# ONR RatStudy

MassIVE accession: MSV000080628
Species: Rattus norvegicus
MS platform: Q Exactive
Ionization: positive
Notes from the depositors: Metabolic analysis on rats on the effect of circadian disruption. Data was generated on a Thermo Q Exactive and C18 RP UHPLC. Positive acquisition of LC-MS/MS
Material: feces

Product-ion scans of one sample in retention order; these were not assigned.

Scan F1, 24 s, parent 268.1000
110.0713 ... 52 | 122.0714 ... 52 | 136.0619 ... 1000 | 137.0462 ... 54 | 137.0661 ... 50
139.0503 ... 57 | 150.0551 ... 89 | 164.0707 ... 89 | 208.0607 ... 292 | 225.1238 ... 150

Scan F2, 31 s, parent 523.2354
84.0810 ... 22 | 166.0861 ... 6 | 169.0975 ... 23 | 198.1586 ... 6 | 227.1636 ... 11
240.1709 ... 29 | 363.1633 ... 230 | 364.1663 ... 20 | 515.7137 ... 5 | 523.2364 ... 1000

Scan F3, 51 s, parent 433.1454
60.0451 ... 68 | 70.0655 ... 87 | 71.0860 ... 90 | 72.0811 ... 95 | 84.0810 ... 54
85.1015 ... 69 | 86.0969 ... 93 | 130.0501 ... 69 | 149.0240 ... 107 | 433.1459 ... 1000

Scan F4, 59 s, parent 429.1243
86.0966 ... 52 | 137.0600 ... 163 | 149.0600 ... 1000 | 150.0641 ... 59 | 163.0751 ... 262
175.0763 ... 58 | 189.0912 ... 262 | 299.1279 ... 327 | 300.1321 ... 60 | 347.1465 ... 42

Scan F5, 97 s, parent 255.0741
84.9600 ... 54 | 150.0370 ... 61 | 192.0477 ... 270 | 196.0977 ... 56 | 210.0586 ... 427
213.9233 ... 49 | 232.9284 ... 116 | 238.0534 ... 1000 | 250.9391 ... 64 | 255.0745 ... 319

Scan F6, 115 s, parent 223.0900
149.0236 ... 146 | 155.9748 ... 101 | 159.0712 ... 68 | 164.0708 ... 1000 | 176.0707 ... 117
176.9808 ... 65 | 177.9560 ... 73 | 196.0969 ... 80 | 199.9966 ... 79 | 200.9726 ... 96

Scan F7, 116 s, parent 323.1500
74.9903 ... 71 | 83.0494 ... 115 | 86.0967 ... 39 | 122.0713 ... 45 | 131.0527 ... 1000
132.0563 ... 58 | 181.0973 ... 150 | 193.1086 ... 698 | 194.1125 ... 71 | 323.1525 ... 42

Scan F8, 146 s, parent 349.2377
86.0966 ... 442 | 95.0857 ... 356 | 147.1170 ... 368 | 157.1338 ... 446 | 255.2106 ... 479
312.1793 ... 459 | 313.1809 ... 384 | 330.1905 ... 353 | 331.2274 ... 388 | 349.2383 ... 1000

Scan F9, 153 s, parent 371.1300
84.0810 ... 26 | 148.0758 ... 119 | 166.0865 ... 1000 | 167.0899 ... 109 | 273.1599 ... 50
291.1700 ... 119 | 292.1735 ... 24

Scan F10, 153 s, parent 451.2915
86.0966 ... 23 | 126.0913 ... 42 | 130.0866 ... 28 | 147.1128 ... 70 | 180.1021 ... 1000
181.1054 ... 118 | 305.1856 ... 102 | 306.1886 ... 28 | 347.1272 ... 34 | 383.1381 ... 24

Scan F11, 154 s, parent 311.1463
83.0858 ... 23 | 126.0915 ... 53 | 127.0950 ... 36 | 163.0756 ... 28 | 186.1041 ... 242
199.1118 ... 53 | 259.1329 ... 1000 | 292.1729 ... 31 | 293.1729 ... 61 | 311.1460 ... 132

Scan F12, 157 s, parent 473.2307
84.0810 ... 905 | 85.0842 ... 41 | 121.0649 ... 132 | 130.0864 ... 778 | 156.0770 ... 54
164.0708 ... 324 | 248.1279 ... 40 | 293.1494 ... 1000 | 294.1530 ... 171 | 399.1919 ... 88

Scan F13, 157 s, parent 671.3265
182.0807 ... 20 | 204.0632 ... 118 | 347.1583 ... 1000 | 348.1615 ... 159

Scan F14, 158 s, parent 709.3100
164.0713 ... 236 | 180.1019 ... 583 | 182.0810 ... 345 | 303.1699 ... 274 | 359.1594 ... 172
377.1712 ... 1000 | 378.1734 ... 214 | 466.2341 ... 260 | 484.2434 ... 171 | 502.2553 ... 714

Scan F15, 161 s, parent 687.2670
180.1019 ... 273 | 343.1659 ... 1000 | 344.1701 ... 282 | 445.1478 ... 127 | 450.2023 ... 137
464.2186 ... 492 | 465.2225 ... 221 | 466.2304 ... 161 | 589.3024 ... 591 | 590.3036 ... 271

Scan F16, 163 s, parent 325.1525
107.0492 ... 77 | 110.0714 ... 125 | 146.0578 ... 223 | 156.0771 ... 68 | 160.0759 ... 704
161.0796 ... 90 | 163.0392 ... 87 | 202.0839 ... 1000 | 203.0877 ... 111 | 325.1567 ... 217

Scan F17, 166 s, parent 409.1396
110.0714 ... 67 | 148.0734 ... 277 | 156.0770 ... 29 | 180.1026 ... 40 | 184.0732 ... 27
202.0840 ... 1000 | 203.0875 ... 112 | 327.1678 ... 639 | 328.1711 ... 146 | 364.2589 ... 33

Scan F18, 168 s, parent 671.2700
70.0655 ... 89 | 180.1019 ... 167 | 205.0475 ... 65 | 317.1355 ... 65 | 331.1631 ... 66
343.1656 ... 1000 | 344.1711 ... 362 | 466.2334 ... 98 | 467.2381 ... 61 | 671.2711 ... 91

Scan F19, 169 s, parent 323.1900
108.0809 ... 593 | 138.0913 ... 89 | 150.0915 ... 66 | 156.1021 ... 76 | 166.0864 ... 170
168.1021 ... 1000 | 169.1055 ... 112 | 180.1020 ... 621 | 245.1653 ... 78 | 305.1855 ... 173

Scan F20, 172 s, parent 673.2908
126.0915 ... 26 | 180.1023 ... 35 | 271.1439 ... 36 | 285.1595 ... 51 | 343.1659 ... 362
344.1734 ... 1000 | 345.1768 ... 184 | 469.2586 ... 43 | 548.2062 ... 37 | 673.2915 ... 115

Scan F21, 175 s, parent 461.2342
81.0701 ... 35 | 99.0806 ... 33 | 109.1012 ... 31 | 126.0913 ... 36 | 157.0610 ... 127
168.1022 ... 61 | 180.1021 ... 1000 | 181.1055 ... 104 | 305.1857 ... 78 | 336.1556 ... 33

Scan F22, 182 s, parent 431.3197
81.0702 ... 889 | 107.0858 ... 633 | 109.1013 ... 1000 | 180.1019 ... 643 | 251.1800 ... 630
315.1963 ... 769 | 317.2115 ... 782 | 389.2335 ... 633 | 395.2958 ... 884 | 413.3084 ... 934

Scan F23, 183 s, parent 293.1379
81.0702 ... 272 | 91.0543 ... 297 | 95.0857 ... 255 | 107.0856 ... 387 | 135.0805 ... 332
153.0912 ... 881 | 179.0702 ... 762 | 223.1168 ... 330 | 275.1999 ... 260 | 293.1360 ... 1000

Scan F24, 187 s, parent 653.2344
180.1024 ... 56 | 315.1676 ... 21 | 321.1811 ... 21 | 333.0628 ... 827 | 334.0659 ... 108
343.1633 ... 1000 | 344.1669 ... 172

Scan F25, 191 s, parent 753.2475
168.1021 ... 162 | 180.1021 ... 1000 | 181.1056 ... 93 | 293.1857 ... 110 | 299.1386 ... 590
300.1420 ... 100 | 305.1852 ... 81 | 461.0685 ... 102

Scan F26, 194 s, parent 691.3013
180.1021 ... 1000 | 181.1055 ... 93 | 301.1542 ... 213 | 302.1572 ... 35 | 305.1857 ... 63
345.1808 ... 44 | 381.1121 ... 47 | 399.1225 ... 131 | 470.2655 ... 91 | 471.2681 ... 32

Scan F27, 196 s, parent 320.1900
81.0701 ... 970 | 83.0857 ... 775 | 95.0857 ... 1000 | 109.1012 ... 914 | 121.1013 ... 911
126.0916 ... 788 | 133.1013 ... 817 | 285.2209 ... 961 | 303.1127 ... 830 | 310.1568 ... 955

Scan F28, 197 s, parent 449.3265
81.0702 ... 769 | 93.0700 ... 535 | 95.0856 ... 732 | 107.0857 ... 607 | 109.1013 ... 1000
121.1014 ... 624 | 159.1171 ... 563 | 395.2975 ... 741 | 413.3072 ... 896 | 449.3217 ... 925

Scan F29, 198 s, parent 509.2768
126.0914 ... 28 | 144.0809 ... 301 | 145.0845 ... 28 | 168.1021 ... 138 | 180.1021 ... 1000
181.1055 ... 105 | 217.0976 ... 117 | 293.1858 ... 66 | 305.1855 ... 64

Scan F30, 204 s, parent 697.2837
134.0965 ... 173 | 180.1018 ... 265 | 201.0910 ... 173 | 228.0303 ... 311 | 269.1897 ... 223
283.1689 ... 296 | 329.1748 ... 345 | 347.1856 ... 304 | 405.1092 ... 1000 | 406.1123 ... 191

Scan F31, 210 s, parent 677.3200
126.0914 ... 81 | 137.0597 ... 154 | 180.1019 ... 1000 | 181.1053 ... 92 | 235.1328 ... 55
253.1432 ... 66 | 303.1691 ... 68 | 305.1852 ... 112 | 329.1834 ... 255 | 330.1875 ... 42

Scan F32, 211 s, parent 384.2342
95.0856 ... 642 | 107.0856 ... 749 | 159.1170 ... 697 | 260.1279 ... 1000 | 285.1845 ... 677
303.1949 ... 683 | 331.1892 ... 705 | 363.2063 ... 987 | 367.2256 ... 663 | 372.2115 ... 642

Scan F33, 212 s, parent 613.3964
122.0964 ... 169 | 164.1071 ... 115 | 180.1019 ... 299 | 181.1070 ... 53 | 182.1176 ... 1000
183.1211 ... 89 | 247.1804 ... 193 | 289.1907 ... 51 | 307.2011 ... 640 | 308.2044 ... 117

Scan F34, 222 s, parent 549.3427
227.1547 ... 26 | 299.1749 ... 368 | 300.1824 ... 1000 | 301.1861 ... 183 | 424.2596 ... 61
425.2668 ... 100 | 426.2713 ... 26 | 549.3418 ... 295

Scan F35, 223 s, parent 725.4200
180.1017 ... 122 | 301.1405 ... 1000 | 302.1437 ... 183 | 317.1058 ... 109 | 335.1169 ... 239
355.2636 ... 160 | 357.2041 ... 305 | 373.1984 ... 325 | 374.2014 ... 230 | 375.2140 ... 547

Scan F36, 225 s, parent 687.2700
168.1021 ... 104 | 180.1020 ... 817 | 181.1054 ... 86 | 261.1484 ... 24 | 273.1227 ... 23
293.1855 ... 71 | 305.1853 ... 81 | 315.1333 ... 1000 | 316.1371 ... 183 | 395.0906 ... 28

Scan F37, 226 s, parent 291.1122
161.0598 ... 95 | 162.0631 ... 127 | 188.0789 ... 22 | 289.0968 ... 1000 | 291.1125 ... 969

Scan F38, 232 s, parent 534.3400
326.2127 ... 44 | 344.2227 ... 211 | 345.2248 ... 40 | 362.2331 ... 1000 | 363.2362 ... 248
429.2344 ... 42 | 447.2421 ... 124 | 465.2528 ... 158 | 511.2562 ... 46 | 534.3352 ... 106

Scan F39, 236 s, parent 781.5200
180.1014 ... 83 | 355.2632 ... 80 | 373.1970 ... 211 | 373.2360 ... 636 | 374.2392 ... 137
375.2135 ... 267 | 429.2607 ... 174 | 430.2658 ... 132 | 431.2773 ... 1000 | 432.2804 ... 244

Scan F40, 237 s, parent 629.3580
126.0914 ... 46 | 154.0863 ... 149 | 162.0916 ... 47 | 172.0969 ... 64 | 180.1020 ... 1000
181.1056 ... 105 | 279.1707 ... 41 | 305.1851 ... 45 | 333.1800 ... 73 | 486.2604 ... 105

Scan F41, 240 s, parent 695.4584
159.0806 ... 77 | 203.1067 ... 118 | 269.1897 ... 153 | 283.1691 ... 136 | 285.1481 ... 71
313.1793 ... 365 | 315.1955 ... 238 | 329.1747 ... 129 | 331.1903 ... 1000 | 332.1923 ... 172

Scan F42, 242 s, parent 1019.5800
121.1274 ... 27 | 180.1031 ... 32 | 337.1764 ... 251 | 338.1830 ... 66 | 355.1883 ... 1000
356.1913 ... 244 | 385.8370 ... 24 | 616.8097 ... 25

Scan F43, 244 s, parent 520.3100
81.0702 ... 414 | 93.0700 ... 353 | 95.0857 ... 511 | 107.0856 ... 546 | 109.1013 ... 1000
119.0857 ... 362 | 121.1013 ... 595 | 133.1013 ... 387 | 180.1021 ... 345 | 520.3024 ... 800

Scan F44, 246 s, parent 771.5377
180.1018 ... 239 | 271.2051 ... 354 | 299.2371 ... 60 | 327.2331 ... 59 | 337.2516 ... 59
345.2443 ... 56 | 355.2641 ... 1000 | 356.2675 ... 252 | 362.2013 ... 58 | 373.2744 ... 434

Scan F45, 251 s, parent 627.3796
126.0915 ... 49 | 150.0915 ... 137 | 180.1021 ... 89 | 192.1020 ... 668 | 193.1058 ... 68
210.1127 ... 1000 | 211.1165 ... 96 | 277.1405 ... 50 | 335.1966 ... 397 | 336.1998 ... 64

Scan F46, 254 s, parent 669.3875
150.0916 ... 252 | 164.1073 ... 182 | 168.1021 ... 322 | 192.1020 ... 277 | 210.1128 ... 296
234.1127 ... 518 | 252.1231 ... 1000 | 293.1857 ... 227 | 335.1963 ... 243 | 377.2074 ... 332

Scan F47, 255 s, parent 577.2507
165.0184 ... 563 | 166.0218 ... 36 | 168.1020 ... 245 | 180.1020 ... 186 | 183.0290 ... 470
191.0339 ... 44 | 285.0755 ... 1000 | 286.0790 ... 156 | 293.1853 ... 175 | 294.1888 ... 29

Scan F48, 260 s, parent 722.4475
166.0865 ... 42 | 168.1021 ... 128 | 180.1022 ... 1000 | 181.1058 ... 94 | 287.1754 ... 70
288.1573 ... 42 | 305.1858 ... 262 | 306.1892 ... 40 | 430.2708 ... 369 | 431.2733 ... 88

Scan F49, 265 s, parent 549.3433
126.0916 ... 28 | 134.0965 ... 215 | 180.1020 ... 1000 | 181.1055 ... 84 | 257.1649 ... 307
258.1683 ... 50 | 305.1856 ... 42

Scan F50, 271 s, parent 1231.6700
224.0596 ... 99 | 331.1322 ... 135 | 349.1437 ... 1000 | 350.1469 ... 111 | 367.1543 ... 281
368.1580 ... 32 | 385.1437 ... 97 | 456.2172 ... 95 | 510.2277 ... 116 | 635.3124 ... 52

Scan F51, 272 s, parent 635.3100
180.1020 ... 149 | 224.0597 ... 202 | 331.1378 ... 235 | 343.1415 ... 147 | 349.1437 ... 1000
350.1464 ... 178 | 367.1544 ... 273 | 456.2163 ... 107 | 510.2273 ... 199 | 635.3154 ... 84

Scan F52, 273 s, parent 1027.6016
224.0599 ... 108 | 331.1324 ... 128 | 349.1437 ... 1000 | 350.1469 ... 182 | 367.1546 ... 291
385.1443 ... 98 | 456.2173 ... 108 | 510.2275 ... 177 | 635.3118 ... 174 | 636.3187 ... 65

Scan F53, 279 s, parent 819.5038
180.1027 ... 35 | 355.2631 ... 28 | 427.2405 ... 24 | 429.2293 ... 318 | 430.2342 ... 82
447.2421 ... 1000 | 448.2481 ... 181 | 470.2593 ... 22 | 506.6817 ... 23

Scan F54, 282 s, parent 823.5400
89.0599 ... 118 | 171.1383 ... 463 | 357.2802 ... 161 | 395.2265 ... 229 | 413.2364 ... 1000
414.2377 ... 200 | 431.2481 ... 702 | 432.2507 ... 118 | 449.2574 ... 390 | 467.2686 ... 135

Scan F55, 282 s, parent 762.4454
83.0858 ... 44 | 126.0915 ... 85 | 166.0865 ... 112 | 180.1021 ... 931 | 181.1053 ... 74
305.1845 ... 54 | 345.1810 ... 421 | 346.1838 ... 84 | 470.2652 ... 1000 | 471.2688 ... 227

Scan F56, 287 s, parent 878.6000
180.1029 ... 69 | 342.0982 ... 169 | 373.2737 ... 64 | 413.2664 ... 812 | 414.2679 ... 238
462.1564 ... 85 | 487.3451 ... 145 | 488.3163 ... 1000 | 489.3550 ... 293 | 587.2402 ... 98

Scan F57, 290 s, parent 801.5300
180.1023 ... 33 | 355.2628 ... 38 | 356.2673 ... 46 | 357.2705 ... 28 | 374.2764 ... 35
411.2512 ... 1000 | 412.2545 ... 278 | 413.2665 ... 347 | 414.2699 ... 59 | 437.1944 ... 140

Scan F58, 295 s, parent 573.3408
109.1013 ... 67 | 146.0578 ... 137 | 148.0734 ... 254 | 202.0840 ... 1000 | 203.0871 ... 114
315.1676 ... 633 | 316.1707 ... 101 | 327.1682 ... 302 | 328.1720 ... 67 | 573.3419 ... 137

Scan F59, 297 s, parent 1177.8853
135.1169 ... 46 | 195.1381 ... 44 | 215.1797 ... 58 | 221.1540 ... 41 | 243.2108 ... 37
321.2576 ... 40 | 339.2686 ... 113 | 357.2793 ... 1000 | 358.2826 ... 178 | 375.2896 ... 62

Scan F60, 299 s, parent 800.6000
319.2419 ... 74 | 337.2525 ... 368 | 338.2558 ... 104 | 355.2637 ... 1000 | 356.2669 ... 258
357.2788 ... 182 | 373.2742 ... 546 | 374.2778 ... 138 | 408.3112 ... 526 | 409.3142 ... 154

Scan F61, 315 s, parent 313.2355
67.0546 ... 241 | 69.0703 ... 278 | 81.0701 ... 371 | 93.0700 ... 261 | 95.0856 ... 489
109.1013 ... 266 | 161.0964 ... 375 | 185.0964 ... 351 | 267.1744 ... 313 | 313.2343 ... 1000

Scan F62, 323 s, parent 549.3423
59.0609 ... 45 | 71.0858 ... 23 | 89.0597 ... 62 | 101.0710 ... 31 | 133.0858 ... 29
180.1020 ... 130 | 229.1702 ... 41 | 257.1648 ... 1000 | 258.1681 ... 174 | 345.2389 ... 26

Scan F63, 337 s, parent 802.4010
67.0546 ... 55 | 71.0495 ... 160 | 95.0492 ... 341 | 113.0598 ... 1000 | 114.0631 ... 52
207.1017 ... 27 | 225.1125 ... 24

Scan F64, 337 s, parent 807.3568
89.0598 ... 23 | 113.0599 ... 29 | 135.0417 ... 718 | 136.0451 ... 32 | 247.0941 ... 1000
248.0973 ... 91 | 359.1469 ... 492 | 360.1500 ... 74 | 378.3344 ... 30 | 471.1992 ... 198

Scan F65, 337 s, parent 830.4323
67.0547 ... 61 | 71.0494 ... 171 | 95.0492 ... 353 | 113.0598 ... 1000 | 114.0630 ... 25

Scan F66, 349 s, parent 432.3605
150.0676 ... 180 | 151.0755 ... 867 | 152.0799 ... 93 | 164.0835 ... 51 | 165.0913 ... 138
177.0911 ... 60 | 191.1067 ... 285 | 205.1223 ... 63 | 414.3494 ... 1000 | 415.3526 ... 360

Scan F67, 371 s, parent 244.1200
114.9563 ... 251 | 116.9515 ... 72 | 132.9669 ... 92 | 162.0667 ... 301 | 178.9598 ... 447
180.9555 ... 247 | 203.9714 ... 75 | 216.1245 ... 174 | 226.1805 ... 92 | 244.1197 ... 1000

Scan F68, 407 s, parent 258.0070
64.9777 ... 23 | 87.9771 ... 1000 | 90.9768 ... 161 | 104.0083 ... 704 | 105.0037 ... 142
105.0110 ... 24 | 107.0608 ... 35 | 147.0142 ... 139 | 176.0821 ... 30 | 190.0196 ... 220

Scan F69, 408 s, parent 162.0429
73.0287 ... 37 | 90.9767 ... 182 | 98.0003 ... 30 | 121.0162 ... 688 | 121.0761 ... 35
122.0713 ... 114 | 123.0793 ... 33 | 139.0267 ... 795 | 140.0821 ... 53 | 162.0428 ... 1000

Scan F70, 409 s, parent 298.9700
64.9778 ... 37 | 87.9771 ... 281 | 89.0599 ... 119 | 90.9768 ... 521 | 104.0085 ... 119
133.0860 ... 111 | 135.0029 ... 35 | 162.9978 ... 1000 | 184.8892 ... 157 | 190.0200 ... 111

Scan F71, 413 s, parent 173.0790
59.0609 ... 33 | 60.0448 ... 26 | 70.0403 ... 25 | 72.0446 ... 21 | 100.1120 ... 26
114.0913 ... 24 | 130.0612 ... 1000 | 131.0654 ... 52 | 131.0815 ... 79 | 173.0789 ... 282

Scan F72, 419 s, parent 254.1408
64.9778 ... 126 | 117.9870 ... 32 | 118.9717 ... 141 | 170.0296 ... 44 | 184.8891 ... 216
184.9797 ... 41 | 194.0535 ... 38 | 195.0127 ... 128 | 213.0618 ... 44 | 254.1403 ... 1000

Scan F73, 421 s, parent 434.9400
64.9778 ... 62 | 90.9768 ... 293 | 136.0611 ... 30 | 158.9645 ... 119 | 162.9982 ... 1000
164.0022 ... 52 | 230.9856 ... 328 | 298.9709 ... 47

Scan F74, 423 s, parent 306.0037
62.9823 ... 23 | 64.9777 ... 182 | 69.0916 ... 22 | 73.0651 ... 22 | 90.9767 ... 457
170.0301 ... 1000 | 222.9774 ... 43

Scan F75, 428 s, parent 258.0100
80.9481 ... 91 | 87.9771 ... 1000 | 90.9768 ... 188 | 104.0084 ... 717 | 105.0041 ... 72
120.9872 ... 56 | 147.0142 ... 177 | 148.0094 ... 24 | 155.9640 ... 22 | 190.0198 ... 258

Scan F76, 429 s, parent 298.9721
87.9773 ... 105 | 89.0599 ... 41 | 90.9768 ... 431 | 104.0084 ... 68 | 135.0030 ... 35
162.9980 ... 1000 | 164.0014 ... 40 | 184.8892 ... 139 | 190.0198 ... 59 | 230.9858 ... 86

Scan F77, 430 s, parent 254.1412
64.9778 ... 90 | 118.9717 ... 111 | 172.0874 ... 42 | 184.8894 ... 241 | 185.8889 ... 38
194.0533 ... 40 | 195.0126 ... 36 | 212.0413 ... 47 | 213.1125 ... 38 | 254.1405 ... 1000

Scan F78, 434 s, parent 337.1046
64.9778 ... 200 | 90.9767 ... 1000 | 158.9641 ... 552 | 184.8887 ... 56 | 226.9519 ... 307
296.1510 ... 43 | 337.1034 ... 312

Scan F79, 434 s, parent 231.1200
83.0606 ... 248 | 87.9771 ... 271 | 90.9767 ... 555 | 104.0083 ... 286 | 148.0869 ... 499
149.0713 ... 249 | 150.0663 ... 517 | 162.9979 ... 1000 | 190.0968 ... 251 | 231.1234 ... 904

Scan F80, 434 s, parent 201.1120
90.9767 ... 1000 | 128.1433 ... 51 | 161.0694 ... 22 | 201.1141 ... 253

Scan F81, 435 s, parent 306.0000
62.9822 ... 82 | 64.9779 ... 123 | 90.9769 ... 336 | 101.0709 ... 36 | 147.1662 ... 22
170.0302 ... 1000 | 170.9639 ... 36 | 171.0339 ... 36 | 222.9783 ... 25

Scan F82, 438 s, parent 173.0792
59.0608 ... 47 | 60.0448 ... 31 | 72.0447 ... 35 | 90.9766 ... 28 | 113.0712 ... 51
130.0612 ... 1000 | 131.0660 ... 55 | 131.0815 ... 150 | 133.0760 ... 29 | 173.0789 ... 418

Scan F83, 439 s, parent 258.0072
62.9822 ... 35 | 80.9481 ... 107 | 87.9771 ... 1000 | 90.9767 ... 147 | 104.0083 ... 742
105.0037 ... 88 | 120.9873 ... 63 | 147.0141 ... 181 | 148.0096 ... 38 | 190.0200 ... 261

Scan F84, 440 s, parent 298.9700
87.9772 ... 100 | 89.0599 ... 46 | 90.9767 ... 404 | 104.0084 ... 64 | 135.0029 ... 38
162.9979 ... 1000 | 164.0012 ... 46 | 184.8890 ... 152 | 190.0199 ... 59 | 230.9855 ... 58

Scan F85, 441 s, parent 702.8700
59.0498 ... 79 | 89.0596 ... 48 | 90.9769 ... 478 | 158.9644 ... 633 | 162.9975 ... 82
226.9516 ... 1000 | 350.7531 ... 52 | 362.9270 ... 228 | 660.8112 ... 57 | 684.2235 ... 53

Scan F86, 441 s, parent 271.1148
90.9767 ... 96 | 124.0872 ... 57 | 135.0029 ... 554 | 148.0869 ... 84 | 162.9981 ... 345
184.8889 ... 73 | 230.0902 ... 59 | 230.1401 ... 406 | 231.1243 ... 148 | 271.1150 ... 1000

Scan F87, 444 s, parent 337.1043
64.9778 ... 126 | 90.9767 ... 1000 | 127.1016 ... 30 | 132.9869 ... 114 | 158.9640 ... 594
184.8887 ... 117 | 226.9513 ... 388 | 259.3004 ... 31 | 296.1494 ... 111 | 337.1037 ... 372

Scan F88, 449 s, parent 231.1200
87.9771 ... 236 | 90.9767 ... 556 | 104.0083 ... 235 | 148.0869 ... 531 | 149.0713 ... 242
150.0662 ... 539 | 162.9979 ... 998 | 189.1136 ... 266 | 190.0968 ... 300 | 231.1234 ... 1000

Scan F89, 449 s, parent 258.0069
80.9482 ... 91 | 87.9771 ... 1000 | 90.9767 ... 139 | 104.0084 ... 747 | 105.0035 ... 79
120.9873 ... 52 | 147.0141 ... 162 | 148.0098 ... 36 | 155.9648 ... 43 | 190.0200 ... 227

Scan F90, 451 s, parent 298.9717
87.9770 ... 75 | 89.0597 ... 24 | 90.9767 ... 346 | 104.0083 ... 56 | 135.0027 ... 29
162.9979 ... 1000 | 164.0011 ... 43 | 184.8890 ... 120 | 190.0198 ... 38 | 230.9851 ... 60

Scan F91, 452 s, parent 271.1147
90.9767 ... 113 | 124.0869 ... 75 | 133.9823 ... 47 | 135.0028 ... 466 | 148.0870 ... 65
162.9980 ... 291 | 184.8889 ... 85 | 230.1405 ... 365 | 231.1242 ... 171 | 271.1149 ... 1000

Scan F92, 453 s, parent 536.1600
64.9778 ... 102 | 90.9766 ... 232 | 91.0573 ... 108 | 162.9977 ... 545 | 167.0550 ... 241
230.9854 ... 115 | 281.2962 ... 352 | 282.2783 ... 1000 | 299.0611 ... 771 | 299.3050 ... 227

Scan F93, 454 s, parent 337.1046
64.9778 ... 140 | 90.9768 ... 1000 | 123.9415 ... 29 | 124.9225 ... 32 | 132.9874 ... 50
158.9643 ... 638 | 184.8892 ... 73 | 226.9517 ... 361 | 296.1487 ... 53 | 337.1049 ... 278

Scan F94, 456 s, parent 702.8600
64.9775 ... 28 | 73.0288 ... 32 | 90.9767 ... 506 | 158.9640 ... 655 | 162.9974 ... 49
226.9515 ... 1000 | 227.9556 ... 29 | 290.3091 ... 28 | 294.9388 ... 40 | 362.9259 ... 148

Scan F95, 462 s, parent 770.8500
90.9767 ... 478 | 158.9642 ... 547 | 226.9516 ... 1000 | 227.9550 ... 33 | 294.9381 ... 32
362.9266 ... 157 | 430.9141 ... 61

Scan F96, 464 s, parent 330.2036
124.0870 ... 446 | 165.1136 ... 368 | 204.8725 ... 167 | 207.1241 ... 553 | 226.8783 ... 398
244.8889 ... 401 | 264.8726 ... 334 | 266.8730 ... 1000 | 282.8827 ... 151 | 284.8834 ... 579
